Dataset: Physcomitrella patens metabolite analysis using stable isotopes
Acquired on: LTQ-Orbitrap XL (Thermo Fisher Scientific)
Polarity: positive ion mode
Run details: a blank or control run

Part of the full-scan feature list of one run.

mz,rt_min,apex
141.127,11.12,3.3e3
271.227,11.16,4.5e3
185.117,11.25,4.7e3
127.039,11.25,3.2e3
210.170,11.29,4.3e3
288.181,11.29,3.7e3
282.228,11.29,3.1e3
195.091,11.34,1.6e4
232.975,11.34,9.7e3
171.102,11.34,5.4e3
578.066,11.34,5.3e3
284.267,11.34,3.7e3
202.180,11.38,1.0e4
578.135,11.38,3.9e3
217.162,11.42,4.8e3
199.133,11.42,3.9e3
150.044,11.47,8.8e3
184.082,11.47,3.8e3
232.973,11.51,6.1e3
480.158,11.51,5.3e3
209.048,11.51,5.0e3
283.043,11.51,4.1e3
276.897,11.51,3.6e3
175.090,11.51,3.4e3
141.956,11.51,3.4e3
347.298,11.51,3.2e3
187.959,11.55,4.1e3
204.123,11.55,4.0e3
338.254,11.55,3.8e3
555.176,11.55,3.2e3
327.008,11.59,5.1e3
561.289,11.59,3.4e3
535.296,11.59,3.2e3
268.212,11.64,4.0e3
195.095,11.64,3.9e3
173.154,11.64,3.2e3
195.084,11.68,9.9e3
232.986,11.68,6.0e3
578.258,11.68,4.1e3
584.204,11.68,3.5e3
211.133,11.68,3.1e3
198.111,11.72,4.3e3
195.078,11.72,3.5e3
187.133,11.72,3.2e3
187.958,11.77,3.6e3
272.186,11.77,3.6e3
288.217,11.77,3.4e3
232.976,11.81,6.1e3
150.058,11.81,4.4e3
176.930,11.81,4.2e3
578.376,11.81,4.0e3
187.097,11.81,3.2e3
578.188,11.85,3.9e3
361.026,11.85,3.7e3
254.969,11.85,3.6e3
269.248,11.90,5.1e3
578.276,11.94,5.7e3
578.232,11.94,3.6e3
209.006,11.98,4.2e3
208.134,12.03,3.1e3
195.084,12.07,1.2e4
198.114,12.07,4.9e3
262.178,12.07,3.2e3
217.957,12.11,1.3e4
141.953,12.11,3.5e3
142.976,12.15,3.1e3
206.118,12.20,3.2e3
590.305,12.20,3.2e3
280.163,12.24,5.8e3
578.332,12.28,4.2e3
252.048,12.33,5.9e3
151.112,12.41,3.2e3
216.159,12.46,3.2e3
232.975,12.50,7.7e3
187.959,12.50,4.5e3
154.121,12.50,4.2e3
182.982,12.50,3.7e3
324.238,12.50,3.5e3
182.989,12.50,3.4e3
176.922,12.50,3.1e3
213.149,12.59,4.2e3
578.540,12.59,3.4e3
194.139,12.59,3.4e3
149.023,12.67,7.4e3
388.342,12.72,7.5e3
232.976,12.72,7.5e3
356.114,12.72,4.6e3
219.149,12.72,3.8e3
222.037,12.72,3.3e3
338.001,12.72,3.3e3
102.034,12.72,3.1e3
392.151,12.76,3.3e3
232.990,12.80,4.4e3
232.969,12.85,4.1e3
374.099,12.85,3.9e3
187.958,12.85,3.4e3
419.182,12.89,1.5e4
268.176,12.89,3.5e3
199.133,12.93,3.2e3
365.152,12.98,1.4e4
283.017,12.98,5.4e3
346.093,13.06,1.0e4
311.030,13.06,9.8e3
189.962,13.06,3.6e3
328.119,13.06,3.1e3
195.085,13.11,1.1e4
321.012,13.11,6.2e3
393.183,13.11,5.7e3
198.113,13.11,5.4e3
132.102,13.11,4.9e3
402.138,13.11,3.8e3
182.982,13.11,3.3e3
272.093,13.11,3.1e3
251.050,13.15,9.5e3
411.176,13.15,7.3e3
329.005,13.15,4.4e3
420.123,13.15,4.3e3
194.118,13.15,4.0e3
200.978,13.15,3.6e3
465.206,13.19,7.7e3
346.111,13.19,4.7e3
255.030,13.24,9.9e3
274.088,13.24,3.1e3
269.064,13.24,3.1e3
159.006,13.28,3.1e3
320.094,13.32,6.1e3
151.035,13.32,5.6e3
392.155,13.32,4.4e3
662.162,13.32,3.5e3
211.133,13.32,3.2e3
217.957,13.37,1.7e4
578.483,13.37,4.7e3
338.001,13.37,3.6e3
116.053,13.41,1.7e4
232.022,13.41,9.7e3
465.377,13.41,3.9e3
347.965,13.41,3.8e3
197.092,13.41,3.5e3
293.196,13.41,3.4e3
250.201,13.41,3.1e3
392.117,13.45,1.8e4
276.970,13.45,1.0e4
328.093,13.45,7.2e3
232.990,13.45,4.2e3
174.953,13.49,1.3e4
319.146,13.49,5.4e3
366.118,13.49,4.2e3
328.075,13.49,3.5e3
374.106,13.54,1.0e4
263.978,13.54,3.6e3
295.267,13.54,3.4e3
339.152,13.58,6.4e3
345.145,13.62,5.6e3
482.251,13.67,3.1e3
194.118,13.71,6.1e3
206.022,13.71,3.9e3
393.291,13.71,3.5e3
389.112,13.75,1.5e4
434.170,13.75,1.4e4
315.093,13.75,4.7e3
232.971,13.75,4.5e3
246.996,13.75,4.4e3
363.023,13.75,3.4e3
164.136,13.75,3.4e3
141.952,13.75,3.1e3
210.134,13.79,7.7e3
258.983,13.79,5.8e3
196.038,13.79,5.7e3
168.123,13.79,5.7e3
406.139,13.79,3.2e3
210.181,13.84,5.2e3
189.962,13.84,3.4e3
328.082,13.88,7.0e3
234.985,13.88,5.3e3
152.477,13.88,3.2e3
274.007,13.92,1.1e4
176.922,13.92,4.2e3
187.959,13.92,4.1e3
232.984,13.97,1.1e4
232.976,13.97,1.0e4
182.989,13.97,5.1e3
182.981,13.97,4.9e3
154.121,13.97,4.1e3
509.188,13.97,3.5e3
235.185,13.97,3.1e3
178.028,14.01,1.6e4
251.054,14.01,6.9e3
210.134,14.01,3.7e3
586.311,14.01,3.6e3
196.910,14.01,3.2e3
269.061,14.05,5.4e3
188.634,14.05,3.1e3
190.995,14.10,7.2e3
222.037,14.10,3.4e3
232.990,14.10,3.1e3
195.083,14.23,1.1e4
304.183,14.23,3.2e3
232.986,14.27,7.4e3
195.095,14.31,3.6e3
187.959,14.36,4.7e3
272.186,14.36,3.6e3
200.978,14.36,3.1e3
102.034,14.40,3.7e3
320.316,14.40,3.2e3
195.084,14.44,8.3e3
217.957,14.49,1.3e4
122.096,14.53,4.9e3
252.972,14.53,3.4e3
195.079,14.62,3.8e3
209.048,14.66,1.3e4
216.196,14.66,7.7e3
206.118,14.66,3.5e3
578.516,14.66,3.4e3
213.149,14.66,3.4e3
272.222,14.66,3.3e3
321.962,14.75,3.7e3
232.986,14.79,4.2e3
187.958,14.79,4.0e3
199.133,14.83,3.4e3
264.176,14.83,3.3e3
195.085,14.92,1.4e4
157.122,14.92,3.5e3
371.238,15.00,3.1e3
739.202,15.05,3.1e3
198.112,15.13,5.3e3
302.196,15.13,3.4e3
250.201,15.18,3.9e3
348.347,15.22,4.1e3
197.092,15.22,3.8e3
110.522,15.26,3.5e3
212.149,15.31,6.3e3
112.018,15.31,3.8e3
578.410,15.31,3.1e3
286.238,15.39,3.9e3
372.066,15.39,3.4e3
578.537,15.44,3.2e3
195.084,15.48,1.5e4
232.985,15.48,7.0e3
154.116,15.48,5.8e3
154.121,15.48,3.7e3
209.102,15.52,5.4e3
300.202,15.52,3.8e3
232.976,15.57,5.0e3
169.086,15.57,3.2e3
393.291,15.61,3.2e3
198.107,15.70,4.8e3
200.978,15.74,4.1e3
184.170,15.83,8.3e3
438.349,15.87,4.3e3
357.062,15.96,1.6e4
150.044,15.96,1.2e4
353.023,15.96,8.0e3
325.070,15.96,4.6e3
266.980,15.96,3.5e3
297.082,16.00,1.1e4
332.119,16.00,5.6e3
376.039,16.00,4.8e3
171.993,16.00,3.2e3
315.093,16.04,6.4e3
360.151,16.04,5.7e3
175.090,16.04,3.2e3
302.196,16.08,1.1e4
253.220,16.08,3.3e3
200.979,16.34,4.0e3
578.179,16.34,3.4e3
219.149,16.34,3.4e3
237.170,16.34,3.1e3
198.105,16.39,4.6e3
232.986,16.43,4.3e3
578.363,16.47,3.4e3
256.176,16.52,1.3e4
316.197,16.60,4.1e3
344.228,16.65,6.3e3
195.090,16.69,1.3e4
224.149,16.69,3.9e3
195.096,16.74,3.5e3
270.155,16.82,9.2e3
253.128,16.82,7.6e3
577.956,16.87,3.3e3
198.106,16.95,5.0e3
205.143,17.00,3.4e3
217.957,17.04,7.6e3
200.978,17.04,3.2e3
159.963,17.08,3.2e3
264.181,17.13,3.6e3
116.053,17.17,4.7e3
161.469,17.17,3.4e3
312.165,17.21,1.5e4
232.976,17.21,4.6e3
195.084,17.26,8.6e3
232.985,17.26,4.8e3
190.995,17.26,4.2e3
224.012,17.26,4.2e3
182.988,17.26,4.2e3
112.018,17.26,3.2e3
142.962,17.34,4.0e3
294.863,17.39,4.0e3
200.978,17.43,3.1e3
578.085,17.47,3.2e3
388.254,17.47,3.1e3
239.149,17.52,3.6e3
278.196,17.52,3.4e3
298.238,17.52,3.2e3
198.104,17.56,4.9e3
258.206,17.56,3.5e3
232.169,17.60,4.0e3
188.629,17.69,3.3e3
171.993,17.73,3.8e3
363.023,17.73,3.2e3
152.128,17.78,1.5e4
117.091,17.78,5.8e3
178.134,17.78,5.2e3
158.096,17.78,3.3e3
473.440,17.78,3.2e3
198.097,17.82,5.5e3
314.181,17.86,1.9e4
195.084,17.91,9.6e3
195.094,17.91,5.4e3
182.988,17.91,4.7e3
397.191,17.91,3.5e3
226.126,17.95,3.2e3
225.988,18.04,3.2e3
249.181,18.12,1.2e4
213.160,18.12,6.3e3
198.095,18.12,4.3e3
254.196,18.12,3.6e3
142.959,18.12,3.5e3
217.957,18.17,5.0e3
194.139,18.17,3.7e3
578.340,18.17,3.6e3
268.176,18.21,5.3e3
404.249,18.21,3.7e3
200.978,18.21,3.2e3
356.192,18.29,1.6e4
248.186,18.29,5.2e3
110.522,18.29,3.5e3
657.226,18.34,3.3e3
190.995,18.47,3.3e3
182.982,18.47,3.2e3
231.170,18.51,8.5e3
152.017,18.51,5.2e3
164.136,18.51,3.2e3
283.043,18.55,1.2e4
150.044,18.55,8.9e3
217.957,18.55,8.0e3
227.035,18.55,6.9e3
151.042,18.55,6.0e3
184.082,18.55,4.9e3
311.038,18.55,3.3e3
150.048,18.55,3.2e3
301.053,18.60,3.3e3
251.050,18.60,3.3e3
323.989,18.64,4.8e3
266.972,18.64,3.4e3
296.207,18.68,3.3e3
248.165,18.73,3.2e3
298.967,18.77,3.2e3
152.017,18.86,4.6e3
258.170,18.86,3.1e3
161.470,18.90,3.4e3
200.991,18.90,3.2e3
195.084,18.94,1.3e4
448.276,18.94,4.3e3
110.522,18.94,3.3e3
195.090,18.99,1.1e4
334.332,18.99,3.9e3
200.978,18.99,3.4e3
833.241,19.03,6.9e3
195.083,19.07,9.5e3
195.092,19.07,8.9e3
200.991,19.12,3.2e3
201.112,19.12,3.1e3
400.218,19.16,8.6e3
200.033,19.20,3.1e3
292.176,19.25,6.9e3
296.970,19.33,7.5e3
141.091,19.33,3.4e3
182.988,19.38,4.9e3
182.981,19.38,4.4e3
211.952,19.42,3.7e3
227.035,19.42,3.7e3
322.223,19.46,5.8e3
217.957,19.46,4.8e3
364.342,19.46,4.3e3
687.184,19.46,3.3e3
492.302,19.51,4.3e3
245.161,19.55,1.3e4
152.017,19.55,5.8e3
131.162,19.55,4.9e3
198.096,19.59,5.4e3
578.384,19.59,4.5e3
282.191,19.59,4.0e3
280.212,19.59,3.8e3
307.999,19.64,1.1e4
184.961,19.64,1.0e4
242.035,19.64,1.0e4
204.967,19.64,8.5e3
305.004,19.64,6.1e3
378.358,19.64,3.6e3
259.050,19.81,6.5e3
